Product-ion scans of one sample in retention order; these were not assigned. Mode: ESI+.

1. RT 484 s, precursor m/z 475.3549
```text
89.056;6
118.091;5
121.096;6
269.013;8
283.262;7
289.208;5
310.382;5
310.720;5
311.295;100
312.289;16
345.810;8
402.881;9
```

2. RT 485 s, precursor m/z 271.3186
```text
83.085;14
85.099;41
151.143;12
213.113;18
228.230;14
235.102;12
252.261;14
271.317;100
```

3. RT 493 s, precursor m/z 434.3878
```text
86.104;5
98.983;85
130.001;10
133.084;7
164.961;4
177.166;7
179.007;8
191.072;9
197.007;14
208.107;5
214.005;5
214.987;4
215.968;5
229.005;7
276.118;5
281.106;6
291.993;5
311.219;5
311.294;100
311.352;10
312.302;40
313.167;5
347.836;8
393.298;5
417.357;21
419.374;4
```

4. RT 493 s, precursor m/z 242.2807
```text
85.099;13
195.096;3
235.082;2
242.282;100
```

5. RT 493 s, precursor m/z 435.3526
```text
98.982;91
104.955;6
116.993;15
133.089;11
137.128;10
164.979;9
209.156;11
214.962;6
214.982;7
251.074;6
310.372;8
311.293;100
312.254;6
312.291;5
314.263;17
319.178;9
345.001;5
355.072;8
363.221;6
378.218;7
433.300;15
```

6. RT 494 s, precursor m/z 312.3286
```text
75.024;5
84.089;6
137.136;7
270.278;7
310.275;4
310.299;4
312.327;100
```

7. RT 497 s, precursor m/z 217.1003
```text
134.069;5
158.079;6
217.102;100
```

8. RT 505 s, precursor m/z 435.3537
```text
98.962;5
98.982;100
116.995;11
128.108;4
164.083;5
164.986;3
174.120;7
181.947;5
190.096;6
197.193;6
198.994;3
199.030;7
199.989;6
201.008;5
210.982;5
216.944;5
232.007;6
239.133;4
254.130;5
263.175;4
265.075;7
267.173;8
281.086;4
299.047;5
356.830;4
397.372;4
431.363;6
433.304;19
```

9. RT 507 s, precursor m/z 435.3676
```text
90.976;3
98.983;100
99.115;4
116.993;11
163.144;4
164.082;3
179.009;4
196.974;3
197.012;10
197.985;2
198.013;5
214.006;2
214.988;2
215.030;4
215.989;6
230.006;3
231.003;2
267.085;4
389.181;2
414.953;2
421.363;2
433.296;7
433.340;5
```

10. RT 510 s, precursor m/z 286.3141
```text
84.076;11
168.173;8
173.135;6
215.189;7
270.244;7
284.290;100
```

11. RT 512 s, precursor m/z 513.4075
```text
89.057;4
98.980;2
188.106;4
190.912;2
232.206;1
255.121;1
286.299;2
300.300;2
396.125;3
430.346;3
433.362;2
434.360;2
465.379;2
491.967;2
499.371;1
509.554;2
510.560;10
511.249;2
511.360;6
511.548;2
511.679;3
513.414;100
```

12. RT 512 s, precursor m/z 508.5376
```text
85.104;12
89.062;16
109.086;11
117.073;9
133.087;11
196.889;12
238.174;11
239.142;12
242.281;8
256.263;100
256.298;8
262.829;11
284.295;39
285.303;8
312.296;10
340.365;11
354.373;8
369.998;9
416.799;11
447.390;8
454.943;8
491.437;60
492.428;23
493.442;11
494.975;7
502.354;8
505.348;8
506.543;10
```

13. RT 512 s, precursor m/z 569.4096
```text
81.033;8
113.129;8
115.112;17
163.112;7
185.141;7
194.109;6
204.000;6
227.199;8
233.176;15
272.143;7
272.695;6
280.265;7
282.274;12
284.293;7
285.296;7
291.215;10
300.287;14
303.262;6
308.241;8
367.299;8
376.006;6
507.214;6
549.432;11
566.406;7
566.459;10
566.556;15
567.582;7
569.406;100
```

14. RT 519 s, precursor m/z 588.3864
```text
117.093;10
133.086;8
145.067;9
158.104;11
171.136;10
197.078;9
199.158;8
209.118;11
225.182;8
227.105;12
227.160;13
227.197;60
255.162;10
308.217;9
322.728;14
323.705;9
351.218;11
395.882;8
455.061;13
558.535;9
561.382;7
565.391;9
577.534;8
585.566;9
585.610;10
585.895;17
586.424;22
588.390;100
```

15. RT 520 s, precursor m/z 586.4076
```text
117.091;9
135.080;7
151.154;9
158.121;8
173.153;7
174.164;11
175.128;7
181.081;7
191.090;10
227.200;100
233.172;10
248.854;8
257.167;7
265.276;7
279.987;8
283.259;7
305.254;9
311.299;11
318.946;9
320.266;11
323.210;9
323.282;11
327.283;7
343.331;7
417.119;7
578.405;7
583.361;9
583.429;9
```

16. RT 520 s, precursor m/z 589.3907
```text
108.086;36
117.087;100
125.130;30
146.114;47
149.046;43
173.150;37
174.139;34
175.136;39
200.174;30
201.979;32
203.157;36
227.199;83
233.175;33
280.302;33
288.186;33
291.075;29
291.278;42
310.314;76
339.329;33
421.330;26
467.396;37
508.547;32
577.463;26
585.901;57
586.404;99
586.470;29
587.417;55
587.551;84
```

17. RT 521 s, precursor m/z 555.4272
```text
117.094;7
124.088;7
126.134;8
134.089;7
145.099;6
189.067;7
226.041;7
227.201;12
234.002;6
258.167;7
267.999;9
283.268;8
298.315;7
311.294;16
338.199;8
355.069;7
413.196;7
417.253;9
439.223;7
459.769;11
461.445;6
463.380;8
488.537;7
536.640;9
552.367;8
552.516;8
553.356;11
555.425;100
```

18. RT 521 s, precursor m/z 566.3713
```text
101.025;9
101.103;11
115.111;10
117.090;5
167.065;6
171.143;6
183.178;9
227.204;21
228.203;18
251.185;7
255.236;8
256.978;6
280.181;8
281.300;10
282.279;38
298.271;7
300.299;8
301.285;8
309.326;11
310.314;20
323.069;7
327.338;9
335.210;6
563.357;6
563.900;12
564.450;8
564.501;11
566.371;100
```

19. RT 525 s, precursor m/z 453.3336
```text
98.985;8
109.102;9
117.090;11
164.926;6
187.034;100
188.040;10
205.040;13
253.091;10
263.117;5
268.169;6
281.257;4
296.241;5
315.017;6
416.422;4
450.697;6
453.336;94
```

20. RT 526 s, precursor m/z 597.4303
```text
81.029;5
87.042;13
115.111;16
117.090;4
123.076;3
144.110;3
173.154;13
174.155;3
175.132;5
185.136;6
190.906;5
203.114;4
233.174;5
234.177;4
283.268;3
302.872;3
310.316;8
312.324;4
328.339;3
347.271;4
394.811;4
416.738;3
427.096;3
446.312;3
594.589;5
595.376;3
595.594;3
597.434;100
```

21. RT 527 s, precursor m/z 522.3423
```text
107.967;38
115.072;35
190.904;100
228.206;32
231.134;23
268.226;32
268.298;32
282.286;32
313.198;23
359.037;51
406.454;31
409.315;38
411.000;26
443.256;27
461.243;23
461.284;30
463.414;43
503.509;21
504.091;22
511.843;27
519.302;25
520.576;40
```

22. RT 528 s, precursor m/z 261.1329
```text
108.050;7
175.064;5
231.028;9
245.095;6
261.129;100
```

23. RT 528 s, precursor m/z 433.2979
```text
83.086;5
85.101;8
98.984;100
116.994;13
119.084;4
137.008;3
141.162;3
151.049;5
165.055;4
165.090;8
166.055;4
167.070;14
179.001;9
179.071;4
189.090;5
197.007;4
213.006;7
214.011;5
222.122;4
233.001;4
247.002;7
249.075;6
267.099;4
414.336;4
431.215;4
431.304;7
431.352;20
433.300;22
```

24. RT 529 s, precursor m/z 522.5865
```text
171.126;45
184.094;45
188.910;40
191.123;29
199.170;43
276.211;45
281.048;64
281.111;45
290.828;53
292.820;60
308.233;33
311.283;62
321.816;31
334.076;34
341.220;64
360.213;34
376.974;53
405.228;72
447.296;28
459.375;57
491.405;36
506.505;40
519.323;62
520.319;36
520.531;100
520.818;48
```

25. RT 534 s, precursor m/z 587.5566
```text
83.083;53
87.043;65
99.078;48
102.063;50
109.099;33
113.071;43
153.130;37
183.173;52
190.905;50
204.154;43
227.959;33
265.123;33
283.262;43
302.813;42
309.325;48
318.230;33
353.246;33
354.975;52
482.321;58
488.423;45
550.530;42
560.471;43
566.487;43
584.588;100
584.943;38
585.433;55
585.470;95
585.567;35
```

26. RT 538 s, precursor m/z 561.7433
```text
158.085;3
165.091;2
174.011;2
281.245;2
281.295;6
282.279;100
283.286;7
299.302;16
300.315;4
309.326;17
310.311;96
311.311;6
327.338;20
515.308;2
525.344;2
559.381;16
559.479;2
```

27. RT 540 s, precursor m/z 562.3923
```text
281.293;19
282.279;94
283.284;16
299.306;17
300.299;2
302.201;2
309.325;21
310.310;100
311.314;11
327.335;19
328.342;2
559.379;8
559.513;2
```

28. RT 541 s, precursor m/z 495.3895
```text
81.069;5
98.983;100
116.993;26
117.093;9
121.013;8
169.110;7
195.122;8
251.122;7
254.990;8
266.808;5
267.170;27
359.204;7
435.361;19
436.358;6
437.217;7
440.344;8
447.216;6
453.334;7
457.351;5
485.336;8
492.545;15
493.228;7
493.378;7
```

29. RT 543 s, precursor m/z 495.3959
```text
76.036;7
89.058;5
98.982;100
115.072;6
116.995;8
153.053;7
188.039;5
267.168;25
268.174;6
270.182;6
284.183;5
302.832;14
304.189;5
313.193;6
336.057;7
365.168;6
377.200;7
419.226;5
435.351;15
436.364;12
453.340;19
454.341;9
477.371;6
491.997;5
492.532;5
493.222;10
493.531;11
493.571;7
```

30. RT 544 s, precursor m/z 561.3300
```text
81.028;2
117.070;2
124.085;6
270.181;2
281.230;3
281.296;4
282.280;100
293.217;3
299.303;7
309.327;12
310.311;80
311.288;3
311.315;6
320.216;2
327.339;8
399.243;2
559.382;9
559.526;8
561.328;18
```

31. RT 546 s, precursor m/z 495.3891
```text
87.044;23
98.982;100
116.996;9
162.899;11
203.130;9
242.257;9
257.158;18
267.174;19
285.189;10
335.254;8
339.282;8
349.783;11
357.251;10
391.304;9
392.981;10
407.343;9
435.357;52
436.278;8
436.359;12
437.202;8
447.698;12
453.333;43
454.177;8
454.367;15
492.181;10
492.544;19
493.234;12
493.547;17
```

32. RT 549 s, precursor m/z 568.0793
```text
85.100;2
95.082;3
117.092;5
132.103;3
175.133;4
190.903;3
211.160;2
281.233;2
281.296;18
282.279;80
283.283;19
284.300;3
299.303;17
300.314;2
309.329;14
310.310;100
311.312;34
312.320;4
327.337;28
328.340;5
547.563;2
565.567;88
566.573;40
```

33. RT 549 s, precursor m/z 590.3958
```text
115.071;11
117.089;8
140.067;7
174.146;10
175.132;6
205.164;13
213.034;6
233.169;6
241.214;8
252.236;7
283.023;7
308.293;8
310.314;25
327.320;7
328.325;10
331.230;7
350.358;6
433.286;5
451.302;9
457.349;6
563.315;7
587.408;5
587.484;8
587.551;100
588.426;8
588.468;14
588.553;83
588.882;6
```

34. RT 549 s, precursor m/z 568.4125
```text
81.069;4
117.090;4
175.132;3
219.111;3
233.175;3
281.293;14
282.279;73
283.284;16
284.286;4
299.306;23
300.266;3
309.327;13
310.311;85
311.313;13
312.319;4
313.321;4
327.334;21
328.339;7
547.523;2
547.547;2
565.295;2
565.356;3
565.475;2
565.565;100
566.569;65
566.640;3
```

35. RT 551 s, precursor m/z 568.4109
```text
87.027;3
117.088;7
118.087;5
157.121;5
175.132;4
179.840;3
231.923;4
234.235;3
281.300;22
282.279;95
283.279;15
284.286;3
299.306;23
300.305;4
309.326;19
310.249;3
310.310;100
311.315;26
312.333;3
327.333;21
328.343;6
391.020;3
551.225;4
553.442;3
565.466;3
565.568;70
566.568;48
568.404;3
```

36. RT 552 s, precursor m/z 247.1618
```text
124.085;100
125.089;12
148.086;7
202.073;6
206.138;6
```

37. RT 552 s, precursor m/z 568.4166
```text
100.982;5
117.089;6
137.106;7
149.128;4
175.133;4
233.172;5
262.202;4
281.294;7
282.278;100
283.281;23
284.294;6
295.191;3
298.281;3
299.303;14
309.329;15
310.310;93
311.314;18
312.321;7
327.339;14
470.861;3
499.278;3
533.333;3
547.506;4
552.115;3
565.345;3
565.453;3
565.568;64
566.569;39
```

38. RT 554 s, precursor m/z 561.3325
```text
90.974;7
117.096;9
124.085;29
131.072;8
137.130;8
180.096;8
182.059;6
190.900;7
203.149;7
207.108;10
227.198;10
281.292;6
282.278;74
299.302;6
309.325;15
310.312;100
327.334;10
339.306;8
349.272;8
355.064;7
357.319;6
397.228;10
516.333;10
537.371;10
558.397;7
559.379;45
559.469;7
559.516;10
```

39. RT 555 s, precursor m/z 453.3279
```text
98.984;5
168.922;3
172.175;2
187.036;71
188.036;7
205.048;3
267.174;3
315.190;3
353.230;3
355.265;6
389.265;3
408.133;2
436.362;2
437.101;3
451.201;4
451.289;2
451.515;2
453.332;100
```

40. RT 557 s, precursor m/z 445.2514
```text
107.964;12
109.104;21
144.099;21
205.202;17
227.043;15
276.170;22
279.148;15
295.192;13
341.192;10
359.025;11
397.822;13
399.243;15
400.235;13
415.279;14
443.148;10
443.294;42
443.331;100
```

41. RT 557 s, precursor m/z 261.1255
```text
90.949;77
121.101;66
175.066;100
```

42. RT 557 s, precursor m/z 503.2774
```text
93.068;3
117.095;5
162.906;4
170.049;7
177.108;5
185.042;3
188.128;4
207.030;7
241.111;8
287.150;5
289.126;5
322.339;5
335.181;4
349.205;3
393.848;6
399.236;4
441.235;3
445.216;4
448.445;5
457.277;13
458.276;4
459.275;3
483.284;4
501.349;6
501.463;6
501.528;3
503.281;100
```

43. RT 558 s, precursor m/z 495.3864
```text
87.043;20
96.941;3
98.983;100
99.076;14
121.019;4
145.085;4
167.075;7
175.151;6
187.041;7
267.168;11
284.812;4
285.184;6
302.817;4
315.197;4
435.361;26
436.359;6
437.363;7
453.327;3
457.342;5
493.222;6
493.550;9
```

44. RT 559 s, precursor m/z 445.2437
```text
119.084;8
177.112;6
183.061;6
183.205;8
187.995;9
191.096;6
223.174;7
285.237;8
311.299;10
345.289;8
365.186;4
442.239;10
443.238;6
443.271;8
443.303;14
443.339;34
445.241;100
```

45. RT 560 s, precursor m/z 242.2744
```text
85.104;100
115.053;32
182.191;40
228.021;33
```

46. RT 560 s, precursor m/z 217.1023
```text
147.091;10
217.105;100
```

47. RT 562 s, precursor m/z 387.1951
```text
98.069;10
117.093;11
137.129;8
175.939;5
209.008;10
219.213;11
322.326;10
341.193;23
342.196;10
370.239;7
385.219;5
385.254;18
385.317;20
387.196;100
```

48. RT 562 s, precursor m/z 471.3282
```text
205.084;8
217.119;6
229.195;6
240.156;9
251.029;6
269.136;8
302.820;5
427.274;5
454.402;6
468.246;10
468.354;20
469.237;5
469.573;6
471.329;100
```

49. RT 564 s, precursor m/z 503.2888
```text
87.041;7
99.078;10
109.067;8
137.093;5
146.912;7
161.133;7
165.125;8
176.084;8
208.259;10
226.065;6
242.277;7
330.998;5
367.242;8
500.507;7
501.300;10
501.337;28
503.282;100
```

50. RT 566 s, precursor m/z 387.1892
```text
82.073;22
82.942;20
89.059;35
121.067;22
122.101;33
177.130;22
265.183;27
299.142;23
318.991;40
335.274;28
339.347;24
341.159;21
371.212;24
385.254;100
385.280;92
385.343;52
```

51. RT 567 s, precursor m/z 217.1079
```text
159.083;100
174.180;58
```

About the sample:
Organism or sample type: Homo sapiens
Acquired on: maXis impact HD
Sample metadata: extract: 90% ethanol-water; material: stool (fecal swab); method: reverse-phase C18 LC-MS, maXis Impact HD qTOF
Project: American Gut Phase 1 - Metabolomics
